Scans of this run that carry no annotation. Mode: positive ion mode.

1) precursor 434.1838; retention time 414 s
107.086	24
108.088	12
119.085	100
120.086	17
121.041	28
135.079	59
144.024	11
166.036	15
169.047	17
175.043	21
203.024	11
233.076	14
303.121	11
417.273	15

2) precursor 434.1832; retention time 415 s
107.087	41
111.044	16
119.085	92
121.040	27
135.080	100
136.082	25
417.268	45
418.269	23

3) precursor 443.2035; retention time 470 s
142.937	23
443.204	100

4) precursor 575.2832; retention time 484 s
239.083	5
455.332	19
456.338	4
495.324	5
575.282	100

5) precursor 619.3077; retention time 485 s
499.360	8
500.361	2
539.353	2
619.310	100

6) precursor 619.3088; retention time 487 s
499.357	6
500.360	3
539.347	2
617.377	2
619.309	100

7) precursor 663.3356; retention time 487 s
339.159	2
543.388	6
544.393	2
562.391	2
563.408	4
663.336	100

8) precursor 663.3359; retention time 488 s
543.387	5
544.393	2
562.395	2
563.402	2
663.336	100

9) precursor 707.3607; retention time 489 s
587.410	5
605.417	4
607.431	5
707.361	100

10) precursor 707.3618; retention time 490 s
587.421	3
588.417	3
606.428	5
607.438	3
707.359	100

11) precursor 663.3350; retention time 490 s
133.085	5
543.382	6
622.402	4
663.337	100

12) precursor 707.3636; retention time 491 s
607.437	5
705.425	5
707.363	100

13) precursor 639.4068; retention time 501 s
553.298	3
639.406	100

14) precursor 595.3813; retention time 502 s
509.279	4
595.381	100

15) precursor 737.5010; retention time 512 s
737.501	100

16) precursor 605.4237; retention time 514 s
605.423	100

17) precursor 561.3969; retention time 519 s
561.397	100

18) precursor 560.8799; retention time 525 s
133.087	100
144.075	54
166.088	38
177.112	43
333.185	69
377.216	35
378.218	38

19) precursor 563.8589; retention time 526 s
133.086	14
333.184	8
561.394	36
563.859	100

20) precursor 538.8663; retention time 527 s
102.092	20
117.092	15
123.118	16
133.085	40
144.078	28
166.090	21
177.112	26
221.138	16
283.260	52
289.159	12
340.321	100
341.321	25
377.212	17
421.230	26

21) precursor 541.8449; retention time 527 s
102.091	8
123.117	13
133.085	6
166.088	7
283.260	27
289.157	5
340.319	51
341.323	18
377.208	7
541.844	100

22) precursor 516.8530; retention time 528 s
133.085	100
144.076	66
177.112	64
188.101	51
199.098	23
221.140	23
289.162	28
333.185	22
357.213	27
375.203	27
377.208	57
421.240	27

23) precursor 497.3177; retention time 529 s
133.088	9
144.076	8
166.090	6
177.109	9
221.140	4
289.158	4
333.190	4
347.164	3
377.213	4
494.307	4
497.316	100

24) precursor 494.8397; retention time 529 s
133.085	100
144.077	33
177.112	73
188.103	25
221.135	48
289.160	56
290.169	25
331.168	26
333.185	63
377.214	47
419.226	32
427.208	28
463.250	26
481.258	34

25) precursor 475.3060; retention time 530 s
133.085	20
144.077	10
177.112	5
289.161	6
333.183	7
375.215	7
377.215	5
472.295	7
472.795	6
473.342	23
475.306	100

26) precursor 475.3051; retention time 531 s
133.086	12
144.076	7
177.110	8
289.160	3
311.291	3
331.167	4
333.190	4
375.201	5
377.210	8
472.292	4
472.801	4
473.296	4
473.344	12
475.302	100

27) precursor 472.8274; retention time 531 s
133.086	100
144.077	37
166.091	54
177.110	49
221.136	43
289.160	56
290.167	40
311.290	51
333.189	83
377.220	50

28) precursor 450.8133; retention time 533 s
133.084	25
144.078	25
177.111	14
333.187	12
369.296	100
370.294	40
371.307	11
437.234	12

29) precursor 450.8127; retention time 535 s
369.296	100
370.300	27
371.300	6

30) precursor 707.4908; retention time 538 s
559.289	1
707.490	100

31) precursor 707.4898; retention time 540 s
707.490	100

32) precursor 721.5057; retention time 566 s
721.505	100

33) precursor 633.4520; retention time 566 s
633.454	100

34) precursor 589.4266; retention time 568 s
411.358	4
589.426	100

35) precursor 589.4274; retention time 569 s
411.356	5
589.426	100

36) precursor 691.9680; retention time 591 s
133.085	100
134.092	33
144.075	70
155.179	33
166.087	73
177.110	93
188.101	32
333.183	39
377.209	55
421.242	33

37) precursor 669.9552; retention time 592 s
133.086	54
144.075	47
155.097	32
166.087	54
177.112	100
210.117	25
221.138	32
333.186	33
377.215	38
463.247	21

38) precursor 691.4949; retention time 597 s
691.495	100

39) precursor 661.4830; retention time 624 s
661.483	100

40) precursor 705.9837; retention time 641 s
133.086	100
144.076	97
146.090	26
166.090	85
175.099	34
177.111	62
188.104	35
221.136	38
314.242	24
333.189	52
334.186	24
377.211	31
421.240	58
701.397	32

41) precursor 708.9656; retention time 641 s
133.088	7
144.077	17
166.091	8
177.111	8
188.100	6
210.115	7
333.191	4
708.963	100

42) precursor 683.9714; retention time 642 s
133.086	80
144.077	100
166.090	55
177.112	69
188.099	45
221.136	40
232.129	30
254.147	25
289.165	25
419.210	24
421.248	22
422.249	22
443.298	22
657.369	22

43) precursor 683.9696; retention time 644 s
133.086	100
144.075	45
166.089	35
167.095	27
177.110	51
188.102	38
210.118	23
221.137	48
254.142	22
289.158	22
377.213	40
421.246	38
479.242	20
513.369	23

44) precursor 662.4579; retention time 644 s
133.087	100
144.076	64
166.088	46
177.111	80
179.130	18
210.115	33
221.137	44
232.129	21
265.166	18
333.186	25
377.213	27
421.244	17
507.267	20
513.394	23

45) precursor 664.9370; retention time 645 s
117.092	4
133.087	11
144.076	6
166.089	6
177.112	12
188.098	3
199.094	3
232.130	4
289.169	3
333.181	3
377.214	6
421.240	6
422.240	3
664.935	100

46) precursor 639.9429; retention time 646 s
133.085	95
144.076	100
166.090	64
177.111	81
188.104	53
221.137	38
333.191	26
377.210	45
421.237	26
613.332	26

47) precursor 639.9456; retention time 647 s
133.086	72
134.090	22
144.077	68
166.089	43
177.111	100
188.103	27
210.117	27
221.137	43
289.164	24
333.187	27
377.214	34
419.227	26
421.240	23
485.346	22

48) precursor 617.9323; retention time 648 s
124.081	30
133.086	100
144.077	76
166.087	28
175.097	16
177.111	66
188.102	24
221.136	23
265.166	17
333.188	22
377.216	38
385.251	17
421.242	37
615.446	76

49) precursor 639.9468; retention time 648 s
133.085	97
144.075	86
166.091	100
177.111	84
188.100	45
221.136	51
232.126	73
265.157	49
333.190	83
421.237	43
441.317	59
471.336	39
613.337	41

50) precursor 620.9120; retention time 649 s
133.085	9
144.077	8
166.090	6
177.110	8
188.101	5
210.115	3
333.186	3
377.215	7
378.213	3
413.294	3
421.243	7
569.313	3
613.339	4
620.911	100

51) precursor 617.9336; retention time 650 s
117.093	22
124.077	19
133.086	100
144.077	56
155.175	21
166.090	48
177.110	62
210.115	47
221.137	40
333.193	28
377.217	59
471.332	20
613.335	28
615.446	41

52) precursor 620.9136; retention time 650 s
133.085	15
144.077	6
177.110	8
334.197	6
377.216	8
421.241	10
620.911	100

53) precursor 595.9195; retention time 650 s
117.090	16
124.082	16
133.085	100
144.076	70
166.089	39
177.112	86
188.104	31
221.136	35
377.213	18
421.242	18
485.335	17
569.313	19

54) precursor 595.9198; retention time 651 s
133.086	100
144.076	80
145.077	21
166.090	67
177.112	44
210.115	27
219.122	19
221.138	37
333.191	19
375.198	18
377.220	22
465.265	18
513.398	17
569.311	27

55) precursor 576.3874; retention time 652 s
124.077	6
133.087	11
144.077	10
177.114	18
188.100	6
210.116	6
333.189	8
421.237	6
485.337	6
576.384	100

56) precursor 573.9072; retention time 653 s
124.080	23
133.085	100
144.076	73
166.090	34
177.110	61
188.099	33
221.135	21
309.195	18
333.189	19
375.196	23
377.211	38
525.284	20
569.317	27
571.410	39

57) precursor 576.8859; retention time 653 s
133.083	8
144.077	7
166.092	6
177.110	8
333.188	8
377.210	5
576.885	100

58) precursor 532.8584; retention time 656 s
188.097	11
525.282	11
532.858	100

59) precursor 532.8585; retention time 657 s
133.084	8
166.091	10
221.136	9
377.204	11
525.281	8
532.858	100

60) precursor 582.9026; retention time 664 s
173.155	12
582.902	100

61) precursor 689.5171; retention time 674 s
687.523	4
689.516	100

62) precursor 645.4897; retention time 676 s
644.481	1
645.491	100

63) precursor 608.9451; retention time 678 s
173.153	100

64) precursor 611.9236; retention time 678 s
611.423	100
611.924	79

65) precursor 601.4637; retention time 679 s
173.153	3
601.463	100

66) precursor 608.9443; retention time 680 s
115.109	46
173.154	100
231.196	49
369.252	33

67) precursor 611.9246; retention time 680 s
611.422	100
611.924	64

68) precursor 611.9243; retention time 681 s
611.421	100
611.925	54

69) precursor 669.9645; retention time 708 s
173.152	8
429.275	7
669.964	100

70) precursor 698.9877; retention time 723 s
173.152	16
185.130	9
698.986	100

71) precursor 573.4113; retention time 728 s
287.155	6
345.204	19
346.210	4
573.411	100

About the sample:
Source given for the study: Homo sapiens
Acquired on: maXis
Preparation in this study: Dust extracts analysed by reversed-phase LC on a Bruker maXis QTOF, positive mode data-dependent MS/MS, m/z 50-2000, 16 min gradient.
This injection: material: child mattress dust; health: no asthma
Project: Mattress Dust
